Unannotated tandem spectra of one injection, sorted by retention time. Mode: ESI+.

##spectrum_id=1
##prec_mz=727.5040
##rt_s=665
| mass | Int. |
| --- | --- |
| 117.0914 | 87 |
| 175.1335 | 69 |
| 380.2441 | 84 |
| 438.2855 | 91 |
| 447.2798 | 66 |
| 467.3044 | 100 |
| 496.3286 | 93 |
| 525.3537 | 49 |
| 525.8499 | 86 |
| 554.3773 | 81 |
| 554.8680 | 51 |
| 583.9028 | 52 |
| 621.4212 | 51 |
| 641.4530 | 51 |
| 679.4604 | 54 |
| 706.9716 | 53 |
| 719.4913 | 51 |
| 725.4818 | 50 |
//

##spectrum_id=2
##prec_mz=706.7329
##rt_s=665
| mass | Int. |
| --- | --- |
| 233.1722 | 6 |
| 366.2288 | 5 |
| 402.2555 | 8 |
| 409.2798 | 5 |
| 445.2840 | 6 |
| 446.2842 | 6 |
| 447.2923 | 5 |
| 453.2940 | 5 |
| 482.3113 | 6 |
| 496.3240 | 5 |
| 505.3330 | 6 |
| 539.3473 | 5 |
| 583.8922 | 5 |
| 627.4115 | 5 |
| 692.4697 | 7 |
| 704.6644 | 7 |
| 706.7299 | 100 |
//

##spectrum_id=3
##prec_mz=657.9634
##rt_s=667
| mass | Int. |
| --- | --- |
| 380.2440 | 53 |
| 554.3730 | 100 |
| 554.8806 | 52 |
| 598.3900 | 56 |
//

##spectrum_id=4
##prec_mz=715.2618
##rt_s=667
| mass | Int. |
| --- | --- |
| 99.0809 | 57 |
| 117.0907 | 76 |
| 177.1103 | 49 |
| 373.2385 | 57 |
| 409.7686 | 59 |
| 447.2924 | 51 |
| 467.3098 | 61 |
| 496.3264 | 71 |
| 504.3277 | 55 |
| 519.3403 | 51 |
| 525.3570 | 68 |
| 555.3758 | 61 |
| 583.3897 | 63 |
| 612.4038 | 71 |
| 628.4138 | 100 |
| 695.7247 | 67 |
| 713.0732 | 71 |
| 713.2731 | 51 |
//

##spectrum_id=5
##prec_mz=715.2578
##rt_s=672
| mass | Int. |
| --- | --- |
| 175.1335 | 46 |
| 380.2391 | 45 |
| 409.2664 | 76 |
| 435.2902 | 46 |
| 438.2943 | 46 |
| 447.2987 | 55 |
| 467.3128 | 62 |
| 484.9818 | 64 |
| 496.3266 | 73 |
| 525.8567 | 64 |
| 526.3460 | 46 |
| 554.3737 | 100 |
| 570.3649 | 48 |
| 583.3898 | 78 |
| 641.9289 | 46 |
| 657.4333 | 70 |
| 713.2698 | 66 |
| 713.4718 | 63 |
//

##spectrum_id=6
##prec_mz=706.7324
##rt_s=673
| mass | Int. |
| --- | --- |
| 99.0807 | 3 |
| 115.0741 | 3 |
| 117.0917 | 5 |
| 345.2069 | 3 |
| 389.2506 | 4 |
| 402.2565 | 4 |
| 431.2818 | 4 |
| 438.2825 | 6 |
| 446.7992 | 3 |
| 447.2944 | 5 |
| 505.3379 | 4 |
| 533.3446 | 3 |
| 548.3664 | 4 |
| 555.3704 | 4 |
| 577.3873 | 4 |
| 584.3682 | 3 |
| 621.4108 | 5 |
| 706.7294 | 100 |
//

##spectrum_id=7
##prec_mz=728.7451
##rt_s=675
| mass | Int. |
| --- | --- |
| 117.0921 | 10 |
| 186.1217 | 8 |
| 215.1427 | 6 |
| 409.2667 | 14 |
| 435.2887 | 6 |
| 438.2914 | 13 |
| 447.2818 | 7 |
| 467.3095 | 8 |
| 496.3268 | 13 |
| 505.3313 | 7 |
| 525.3551 | 11 |
| 554.3851 | 11 |
| 583.3935 | 8 |
| 612.4184 | 6 |
| 621.4117 | 5 |
| 679.4474 | 7 |
| 685.4449 | 6 |
| 728.7441 | 100 |
//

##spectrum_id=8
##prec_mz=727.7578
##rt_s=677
| mass | Int. |
| --- | --- |
| 117.0909 | 87 |
| 175.1329 | 72 |
| 233.1768 | 74 |
| 360.2174 | 71 |
| 380.2360 | 62 |
| 389.2433 | 100 |
| 409.2711 | 86 |
| 438.2824 | 86 |
| 438.7889 | 98 |
| 467.3039 | 58 |
| 496.3308 | 62 |
| 525.3441 | 78 |
| 532.0115 | 69 |
| 534.3263 | 86 |
| 641.4507 | 76 |
| 679.4555 | 83 |
| 695.9523 | 74 |
| 724.7405 | 74 |
//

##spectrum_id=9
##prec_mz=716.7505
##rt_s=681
| mass | Int. |
| --- | --- |
| 117.0906 | 75 |
| 133.0857 | 95 |
| 313.2015 | 82 |
| 409.2605 | 62 |
| 438.2840 | 71 |
| 447.2908 | 61 |
| 483.2961 | 71 |
| 496.8292 | 76 |
| 505.3317 | 61 |
| 512.3304 | 61 |
| 554.3675 | 65 |
| 583.3820 | 100 |
| 612.4066 | 71 |
| 679.4583 | 72 |
| 686.4608 | 61 |
| 713.0695 | 74 |
| 713.4728 | 95 |
| 713.6710 | 80 |
//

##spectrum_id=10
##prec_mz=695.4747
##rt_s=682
| mass | Int. |
| --- | --- |
| 115.0756 | 8 |
| 157.1195 | 7 |
| 186.1293 | 7 |
| 197.1149 | 7 |
| 371.2375 | 11 |
| 402.2587 | 8 |
| 409.2716 | 12 |
| 409.7706 | 7 |
| 504.3300 | 7 |
| 511.3357 | 8 |
| 584.3879 | 10 |
| 598.3948 | 8 |
| 692.4712 | 14 |
| 695.4717 | 100 |
//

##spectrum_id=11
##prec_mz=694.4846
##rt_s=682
| mass | Int. |
| --- | --- |
| 371.2406 | 58 |
| 453.3043 | 66 |
| 525.3538 | 57 |
| 526.3537 | 59 |
| 554.8680 | 77 |
| 692.2297 | 100 |
//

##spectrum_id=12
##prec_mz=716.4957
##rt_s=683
| mass | Int. |
| --- | --- |
| 99.0810 | 65 |
| 117.0930 | 65 |
| 264.1796 | 47 |
| 371.2452 | 47 |
| 409.2618 | 59 |
| 438.2857 | 79 |
| 447.2939 | 60 |
| 467.3103 | 80 |
| 496.3287 | 45 |
| 496.8339 | 50 |
| 525.3500 | 79 |
| 554.8634 | 44 |
| 583.3953 | 54 |
| 695.9801 | 100 |
| 699.4775 | 60 |
| 699.9835 | 69 |
| 713.4776 | 74 |
| 713.6665 | 62 |
//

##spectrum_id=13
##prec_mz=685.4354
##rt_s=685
| mass | Int. |
| --- | --- |
| 496.8364 | 3 |
| 685.4362 | 100 |
//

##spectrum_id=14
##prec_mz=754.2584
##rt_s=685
| mass | Int. |
| --- | --- |
| 175.1329 | 8 |
| 664.4482 | 6 |
| 693.4583 | 6 |
| 717.7447 | 6 |
| 736.8940 | 5 |
| 751.5094 | 11 |
| 754.2617 | 100 |
//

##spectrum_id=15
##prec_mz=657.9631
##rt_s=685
| mass | Int. |
| --- | --- |
| 380.2539 | 96 |
| 395.2498 | 63 |
| 551.3408 | 100 |
| 569.8687 | 58 |
| 654.8340 | 63 |
//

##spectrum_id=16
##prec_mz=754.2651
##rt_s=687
| mass | Int. |
| --- | --- |
| 424.2666 | 5 |
| 475.3162 | 6 |
| 548.3594 | 5 |
| 562.3759 | 5 |
| 584.3822 | 9 |
| 635.4127 | 6 |
| 657.4478 | 5 |
| 717.7344 | 5 |
| 717.9875 | 5 |
| 739.9925 | 5 |
| 750.7568 | 6 |
| 751.4990 | 10 |
| 751.7068 | 5 |
| 754.2581 | 100 |
//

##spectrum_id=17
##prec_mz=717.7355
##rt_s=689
| mass | Int. |
| --- | --- |
| 117.0934 | 5 |
| 175.1339 | 4 |
| 409.2737 | 5 |
| 409.7720 | 4 |
| 421.2334 | 3 |
| 438.2870 | 5 |
| 446.2824 | 4 |
| 447.2971 | 7 |
| 467.3072 | 6 |
| 496.3323 | 11 |
| 519.8361 | 4 |
| 525.3513 | 9 |
| 554.3762 | 6 |
| 583.3954 | 6 |
| 584.4026 | 4 |
| 599.3929 | 6 |
| 679.4695 | 4 |
| 717.7372 | 100 |
//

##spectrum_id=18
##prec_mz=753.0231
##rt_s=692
| mass | Int. |
| --- | --- |
| 117.0895 | 46 |
| 313.2008 | 45 |
| 417.2619 | 46 |
| 467.3090 | 90 |
| 504.3260 | 56 |
| 525.3456 | 44 |
| 606.3937 | 54 |
| 670.4459 | 50 |
| 743.5008 | 46 |
| 750.2452 | 60 |
| 751.0958 | 60 |
| 751.2899 | 73 |
| 751.4921 | 100 |
//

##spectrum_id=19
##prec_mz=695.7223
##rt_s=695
| mass | Int. |
| --- | --- |
| 175.1311 | 3 |
| 409.2633 | 6 |
| 417.2677 | 3 |
| 424.2736 | 3 |
| 438.2820 | 4 |
| 467.2988 | 4 |
| 467.8085 | 3 |
| 496.3290 | 5 |
| 497.3176 | 4 |
| 518.3524 | 3 |
| 525.3594 | 3 |
| 554.3793 | 5 |
| 555.3605 | 4 |
| 605.4070 | 4 |
| 641.9281 | 4 |
| 671.4456 | 3 |
| 681.4456 | 3 |
| 695.7223 | 100 |
//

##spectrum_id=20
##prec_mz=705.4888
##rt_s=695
| mass | Int. |
| --- | --- |
| 117.0909 | 59 |
| 226.9548 | 69 |
| 374.2338 | 53 |
| 402.2442 | 53 |
| 403.2415 | 53 |
| 409.2679 | 56 |
| 438.2848 | 54 |
| 438.7917 | 60 |
| 467.3088 | 54 |
| 467.8054 | 60 |
| 470.2990 | 73 |
| 489.3217 | 62 |
| 496.3307 | 54 |
| 516.3625 | 55 |
| 547.3680 | 58 |
| 554.3738 | 75 |
| 583.3990 | 100 |
| 606.3946 | 70 |
//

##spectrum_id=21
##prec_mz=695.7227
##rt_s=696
| mass | Int. |
| --- | --- |
| 175.1369 | 4 |
| 233.1713 | 3 |
| 409.2661 | 5 |
| 417.2678 | 3 |
| 438.2826 | 5 |
| 439.2781 | 7 |
| 497.3214 | 3 |
| 505.3331 | 3 |
| 525.3517 | 4 |
| 554.3749 | 6 |
| 554.8749 | 5 |
| 583.3904 | 5 |
| 584.3823 | 3 |
| 641.4370 | 3 |
| 642.4380 | 4 |
| 671.9444 | 3 |
| 692.4644 | 3 |
| 695.7228 | 100 |
//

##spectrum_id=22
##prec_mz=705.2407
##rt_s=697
| mass | Int. |
| --- | --- |
| 117.0918 | 50 |
| 175.1347 | 44 |
| 226.9505 | 67 |
| 409.2650 | 58 |
| 438.2881 | 86 |
| 438.7918 | 52 |
| 447.2882 | 64 |
| 467.3149 | 100 |
| 467.8098 | 56 |
| 468.3095 | 55 |
| 490.3134 | 44 |
| 525.3502 | 93 |
| 577.8812 | 50 |
| 583.3854 | 49 |
| 583.8941 | 54 |
| 612.9159 | 50 |
| 684.7185 | 49 |
| 701.8740 | 53 |
//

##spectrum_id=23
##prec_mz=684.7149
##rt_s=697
| mass | Int. |
| --- | --- |
| 409.2669 | 7 |
| 504.3255 | 5 |
| 547.3731 | 5 |
| 679.4655 | 6 |
| 681.6536 | 6 |
| 684.7140 | 100 |
//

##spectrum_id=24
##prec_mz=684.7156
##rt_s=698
| mass | Int. |
| --- | --- |
| 438.2977 | 11 |
| 554.3753 | 5 |
| 615.4960 | 11 |
| 678.4636 | 6 |
| 681.2458 | 12 |
| 681.4495 | 11 |
| 684.7177 | 100 |
//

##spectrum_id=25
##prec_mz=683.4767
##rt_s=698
| mass | Int. |
| --- | --- |
| 175.1371 | 39 |
| 415.9394 | 31 |
| 533.3422 | 37 |
| 583.3936 | 32 |
| 615.4948 | 100 |
| 616.5037 | 41 |
| 681.0422 | 54 |
| 681.2531 | 48 |
| 681.4574 | 52 |
//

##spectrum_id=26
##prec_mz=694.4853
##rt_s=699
| mass | Int. |
| --- | --- |
| 117.0911 | 54 |
| 380.2482 | 45 |
| 381.2354 | 50 |
| 410.2603 | 56 |
| 436.2791 | 38 |
| 438.2798 | 60 |
| 446.2916 | 43 |
| 467.8055 | 43 |
| 468.3054 | 44 |
| 496.3255 | 100 |
| 525.3513 | 42 |
| 547.3694 | 38 |
| 554.3742 | 72 |
| 555.3620 | 73 |
| 583.3909 | 57 |
| 613.3968 | 52 |
| 670.4576 | 49 |
| 670.9667 | 43 |
//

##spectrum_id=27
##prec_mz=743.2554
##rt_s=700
| mass | Int. |
| --- | --- |
| 359.2217 | 6 |
| 389.2489 | 5 |
| 439.2798 | 7 |
| 455.2933 | 5 |
| 512.3341 | 5 |
| 615.4973 | 6 |
| 664.4511 | 5 |
| 707.2267 | 5 |
| 725.4734 | 7 |
| 729.0059 | 7 |
| 740.0029 | 7 |
| 743.2529 | 100 |
//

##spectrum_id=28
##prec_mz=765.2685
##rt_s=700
| mass | Int. |
| --- | --- |
| 188.1059 | 8 |
| 374.2314 | 5 |
| 380.2414 | 6 |
| 397.9152 | 6 |
| 409.2707 | 10 |
| 491.3040 | 6 |
| 518.3380 | 6 |
| 586.7194 | 7 |
| 729.0193 | 6 |
| 752.4880 | 5 |
| 754.0095 | 11 |
| 761.5036 | 7 |
| 765.2667 | 100 |
//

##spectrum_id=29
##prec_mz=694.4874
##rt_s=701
| mass | Int. |
| --- | --- |
| 186.1240 | 52 |
| 226.9483 | 62 |
| 389.2473 | 55 |
| 409.2732 | 78 |
| 417.2581 | 48 |
| 438.2898 | 96 |
| 467.3043 | 100 |
| 496.3334 | 49 |
| 525.3546 | 59 |
| 525.8577 | 48 |
| 526.3426 | 61 |
| 526.8428 | 63 |
| 555.3646 | 52 |
| 583.3936 | 52 |
| 584.8848 | 48 |
| 612.9208 | 52 |
| 613.4127 | 59 |
| 681.4562 | 55 |
//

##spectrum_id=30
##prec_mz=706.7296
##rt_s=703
| mass | Int. |
| --- | --- |
| 377.2156 | 5 |
| 409.2601 | 3 |
| 435.2769 | 4 |
| 447.2912 | 3 |
| 467.3136 | 3 |
| 489.3132 | 4 |
| 496.3339 | 5 |
| 525.8479 | 3 |
| 577.3763 | 3 |
| 609.3834 | 4 |
| 641.4478 | 5 |
| 641.5119 | 11 |
| 699.4697 | 5 |
| 704.2675 | 4 |
| 704.4628 | 5 |
| 704.6710 | 3 |
| 704.8693 | 6 |
| 706.7269 | 100 |
//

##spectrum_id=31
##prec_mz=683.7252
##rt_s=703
| mass | Int. |
| --- | --- |
| 389.2515 | 49 |
| 576.8862 | 38 |
| 583.3981 | 37 |
| 598.8936 | 37 |
| 637.4147 | 41 |
| 679.4752 | 43 |
| 681.0494 | 58 |
| 681.2552 | 100 |
| 681.4579 | 82 |
| 681.6612 | 55 |
//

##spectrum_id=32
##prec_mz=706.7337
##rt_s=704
| mass | Int. |
| --- | --- |
| 177.1114 | 4 |
| 403.2464 | 5 |
| 432.2679 | 4 |
| 438.2895 | 4 |
| 467.3091 | 7 |
| 490.3143 | 4 |
| 496.3297 | 5 |
| 519.3281 | 6 |
| 525.3463 | 5 |
| 548.3532 | 5 |
| 554.8736 | 5 |
| 583.3964 | 5 |
| 612.4234 | 5 |
| 635.4148 | 4 |
| 704.4692 | 8 |
| 704.6667 | 4 |
| 705.0677 | 6 |
| 706.7291 | 100 |
//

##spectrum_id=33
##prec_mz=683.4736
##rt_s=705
| mass | Int. |
| --- | --- |
| 117.0907 | 38 |
| 165.1044 | 28 |
| 380.2410 | 30 |
| 409.2762 | 26 |
| 438.2861 | 27 |
| 438.7993 | 24 |
| 467.3090 | 35 |
| 475.3061 | 38 |
| 496.3202 | 38 |
| 525.3570 | 26 |
| 554.8793 | 30 |
| 563.3752 | 36 |
| 680.4515 | 31 |
| 681.0547 | 24 |
| 681.4501 | 100 |
//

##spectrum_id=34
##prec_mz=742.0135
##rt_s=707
| mass | Int. |
| --- | --- |
| 115.0769 | 76 |
| 117.0909 | 99 |
| 278.9349 | 73 |
| 351.2183 | 69 |
| 439.2870 | 100 |
| 540.3436 | 70 |
| 706.9840 | 71 |
| 707.4620 | 69 |
| 739.5215 | 74 |
//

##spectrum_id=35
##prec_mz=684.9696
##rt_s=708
| mass | Int. |
| --- | --- |
| 117.0908 | 3 |
| 313.1973 | 4 |
| 389.2519 | 3 |
| 402.2671 | 3 |
| 409.2667 | 4 |
| 438.2881 | 4 |
| 446.2818 | 4 |
| 447.2982 | 4 |
| 467.3148 | 6 |
| 496.3264 | 4 |
| 505.3206 | 4 |
| 525.3458 | 4 |
| 554.3715 | 10 |
| 562.3718 | 4 |
| 563.3768 | 3 |
| 583.3927 | 3 |
| 681.4554 | 4 |
| 684.9659 | 100 |
//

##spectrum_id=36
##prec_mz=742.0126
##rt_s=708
| mass | Int. |
| --- | --- |
| 99.0791 | 67 |
| 146.0938 | 53 |
| 270.9770 | 43 |
| 374.2195 | 47 |
| 389.2541 | 46 |
| 489.3158 | 54 |
| 496.3263 | 59 |
| 505.3475 | 48 |
| 583.3899 | 56 |
| 641.4257 | 44 |
| 670.9598 | 46 |
| 700.4810 | 47 |
| 706.7383 | 100 |
//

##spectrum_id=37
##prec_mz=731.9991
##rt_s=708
| mass | Int. |
| --- | --- |
| 410.2524 | 9 |
| 446.2908 | 9 |
| 555.3649 | 9 |
| 627.4164 | 9 |
| 695.9667 | 12 |
| 696.2070 | 10 |
| 728.2896 | 9 |
| 728.4921 | 18 |
| 728.7447 | 22 |
| 729.0012 | 11 |
| 729.2437 | 10 |
| 729.4991 | 15 |
| 731.9969 | 100 |
//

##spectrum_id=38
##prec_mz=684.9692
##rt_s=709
| mass | Int. |
| --- | --- |
| 409.2674 | 5 |
| 409.7674 | 4 |
| 438.2926 | 7 |
| 438.7939 | 6 |
| 446.2770 | 4 |
| 452.2859 | 4 |
| 467.3090 | 8 |
| 477.3083 | 5 |
| 496.3226 | 4 |
| 496.8342 | 5 |
| 504.3238 | 5 |
| 505.3321 | 4 |
| 525.3554 | 6 |
| 554.8656 | 5 |
| 641.9402 | 4 |
| 681.4499 | 5 |
| 683.4351 | 4 |
| 684.9691 | 100 |
//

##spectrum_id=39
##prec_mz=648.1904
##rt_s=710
| mass | Int. |
| --- | --- |
| 309.9922 | 6 |
| 438.2904 | 5 |
| 648.1921 | 100 |
//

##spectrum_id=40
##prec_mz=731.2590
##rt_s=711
| mass | Int. |
| --- | --- |
| 135.0044 | 49 |
| 320.0242 | 55 |
| 455.3071 | 51 |
| 482.3140 | 76 |
| 533.3470 | 53 |
| 547.3563 | 60 |
| 548.3495 | 54 |
| 562.3665 | 52 |
| 598.9042 | 56 |
| 612.4194 | 66 |
| 695.7084 | 56 |
| 728.2804 | 79 |
| 728.4818 | 100 |
| 728.9892 | 67 |
//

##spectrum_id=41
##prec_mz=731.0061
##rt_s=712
| mass | Int. |
| --- | --- |
| 117.0903 | 100 |
| 133.0875 | 52 |
| 230.1373 | 58 |
| 265.9647 | 56 |
| 424.2643 | 52 |
| 467.3091 | 66 |
| 497.3287 | 69 |
| 511.3355 | 53 |
| 670.4539 | 68 |
| 695.4884 | 72 |
| 695.7275 | 72 |
| 728.4901 | 50 |
| 728.7294 | 51 |
//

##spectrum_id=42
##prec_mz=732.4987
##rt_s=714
| mass | Int. |
| --- | --- |
| 99.0815 | 6 |
| 117.0891 | 4 |
| 175.1333 | 4 |
| 380.2588 | 4 |
| 409.2634 | 4 |
| 447.2867 | 4 |
| 468.3002 | 4 |
| 489.3202 | 5 |
| 511.3281 | 5 |
| 525.3511 | 4 |
| 540.3557 | 6 |
| 541.3547 | 4 |
| 554.3645 | 5 |
| 591.4045 | 5 |
| 695.7302 | 7 |
| 695.9841 | 6 |
| 717.7444 | 4 |
| 732.4993 | 100 |
//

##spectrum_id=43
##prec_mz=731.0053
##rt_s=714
| mass | Int. |
| --- | --- |
| 397.2419 | 58 |
| 439.2800 | 65 |
| 460.2943 | 85 |
| 468.3067 | 54 |
| 525.3564 | 57 |
| 526.3509 | 61 |
| 591.3969 | 52 |
| 598.9149 | 58 |
| 695.4643 | 67 |
| 695.7303 | 70 |
| 728.0886 | 60 |
| 728.2761 | 68 |
| 728.4915 | 100 |
| 728.8760 | 72 |
| 728.9789 | 66 |
//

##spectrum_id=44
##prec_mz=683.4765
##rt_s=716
| mass | Int. |
| --- | --- |
| 117.0899 | 50 |
| 373.2375 | 45 |
| 389.2559 | 46 |
| 402.2523 | 68 |
| 447.2899 | 52 |
| 467.3154 | 100 |
| 475.2963 | 73 |
| 496.3313 | 44 |
| 525.3472 | 94 |
| 533.3505 | 64 |
| 612.4120 | 57 |
| 620.9145 | 62 |
| 621.4243 | 52 |
| 649.4404 | 52 |
| 681.2018 | 48 |
| 681.2425 | 44 |
| 681.4514 | 89 |
| 681.6567 | 65 |
//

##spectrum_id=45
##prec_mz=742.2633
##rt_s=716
| mass | Int. |
| --- | --- |
| 117.0920 | 57 |
| 265.9601 | 50 |
| 438.2734 | 51 |
| 467.3030 | 58 |
| 476.2870 | 55 |
| 479.9761 | 49 |
| 496.3279 | 83 |
| 525.3431 | 69 |
| 612.4122 | 100 |
| 641.4277 | 60 |
| 670.9565 | 53 |
| 699.4691 | 51 |
| 706.4846 | 63 |
| 721.4907 | 87 |
| 724.7534 | 72 |
| 728.5013 | 82 |
| 737.5049 | 54 |
//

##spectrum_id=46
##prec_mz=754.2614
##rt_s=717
| mass | Int. |
| --- | --- |
| 133.0851 | 4 |
| 166.0887 | 5 |
| 389.2522 | 5 |
| 411.2552 | 5 |
| 438.2861 | 10 |
| 447.3124 | 5 |
| 467.3042 | 4 |
| 496.8303 | 4 |
| 554.3762 | 6 |
| 554.8842 | 5 |
| 583.3986 | 5 |
| 737.5153 | 5 |
| 743.2583 | 4 |
| 743.4871 | 4 |
| 750.7568 | 4 |
| 751.3010 | 9 |
| 751.4859 | 8 |
| 754.2603 | 100 |
//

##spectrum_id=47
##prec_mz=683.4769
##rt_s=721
| mass | Int. |
| --- | --- |
| 117.0926 | 49 |
| 216.9221 | 41 |
| 380.2432 | 74 |
| 402.2601 | 47 |
| 415.9392 | 39 |
| 417.2771 | 56 |
| 438.2807 | 37 |
| 475.3127 | 50 |
| 496.3294 | 100 |
| 496.8405 | 54 |
| 504.3323 | 52 |
| 516.3529 | 39 |
| 554.3751 | 98 |
| 562.3792 | 61 |
| 612.4150 | 37 |
| 681.0510 | 44 |
| 681.4538 | 59 |
| 681.8530 | 49 |
//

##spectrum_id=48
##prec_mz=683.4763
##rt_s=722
| mass | Int. |
| --- | --- |
| 135.0015 | 60 |
| 216.9252 | 73 |
| 359.2229 | 66 |
| 377.2390 | 66 |
| 389.2464 | 71 |
| 417.2715 | 68 |
| 435.2774 | 56 |
| 438.2864 | 59 |
| 467.3044 | 68 |
| 496.8333 | 60 |
| 504.3318 | 77 |
| 525.3475 | 73 |
| 554.3766 | 100 |
| 554.8805 | 92 |
| 562.3748 | 58 |
| 662.4440 | 57 |
| 670.4520 | 56 |
| 681.2556 | 73 |
//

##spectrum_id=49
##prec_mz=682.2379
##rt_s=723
| mass | Int. |
| --- | --- |
| 158.9636 | 52 |
| 216.9230 | 50 |
| 270.9826 | 81 |
| 402.2552 | 57 |
| 437.2836 | 43 |
| 438.2984 | 63 |
| 446.2826 | 67 |
| 475.3115 | 75 |
| 482.3208 | 52 |
| 496.8290 | 50 |
| 504.3307 | 71 |
| 518.3439 | 45 |
| 525.3569 | 48 |
| 525.8615 | 42 |
| 554.3708 | 100 |
| 583.8972 | 58 |
| 612.4182 | 72 |
| 612.9181 | 44 |
//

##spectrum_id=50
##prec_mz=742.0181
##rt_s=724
| mass | Int. |
| --- | --- |
| 173.0998 | 55 |
| 216.9246 | 80 |
| 218.9166 | 68 |
| 226.9488 | 48 |
| 270.9783 | 75 |
| 351.2247 | 49 |
| 409.2639 | 82 |
| 441.2771 | 56 |
| 460.2994 | 70 |
| 467.3096 | 100 |
| 525.3569 | 80 |
| 554.3686 | 87 |
| 554.8662 | 53 |
| 583.3926 | 80 |
| 621.4099 | 80 |
| 650.4205 | 56 |
| 721.4933 | 76 |
| 737.4981 | 79 |
//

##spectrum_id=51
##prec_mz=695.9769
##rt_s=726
| mass | Int. |
| --- | --- |
| 133.0856 | 12 |
| 135.0043 | 7 |
| 158.9623 | 11 |
| 216.9246 | 36 |
| 226.9501 | 49 |
| 410.2561 | 8 |
| 468.3109 | 9 |
| 496.3267 | 11 |
| 497.3281 | 8 |
| 583.3867 | 8 |
| 584.3894 | 8 |
| 684.4595 | 7 |
| 692.6661 | 10 |
| 692.8587 | 23 |
| 693.0621 | 19 |
| 693.2559 | 12 |
| 693.6091 | 10 |
| 695.9742 | 100 |
//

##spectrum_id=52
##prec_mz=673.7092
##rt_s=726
| mass | Int. |
| --- | --- |
| 117.0908 | 8 |
| 135.0014 | 9 |
| 158.9615 | 6 |
| 216.9212 | 13 |
| 226.9482 | 11 |
| 255.1585 | 5 |
| 270.9767 | 7 |
| 377.2479 | 6 |
| 419.2574 | 5 |
| 424.2741 | 8 |
| 438.2896 | 5 |
| 447.2925 | 5 |
| 453.2843 | 10 |
| 467.8096 | 10 |
| 554.3716 | 6 |
| 569.3661 | 6 |
| 583.3882 | 6 |
| 673.7087 | 100 |
//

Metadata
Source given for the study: food metagenome
Instrument: maXis
Preparation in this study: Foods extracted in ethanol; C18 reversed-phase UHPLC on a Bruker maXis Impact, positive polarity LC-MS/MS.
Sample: material: food; method: C18 RP-UHPLC, positive mode, maXis Impact; extract: ethanol; dose: 10x dilution
Data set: FOOD Project - Plate 1
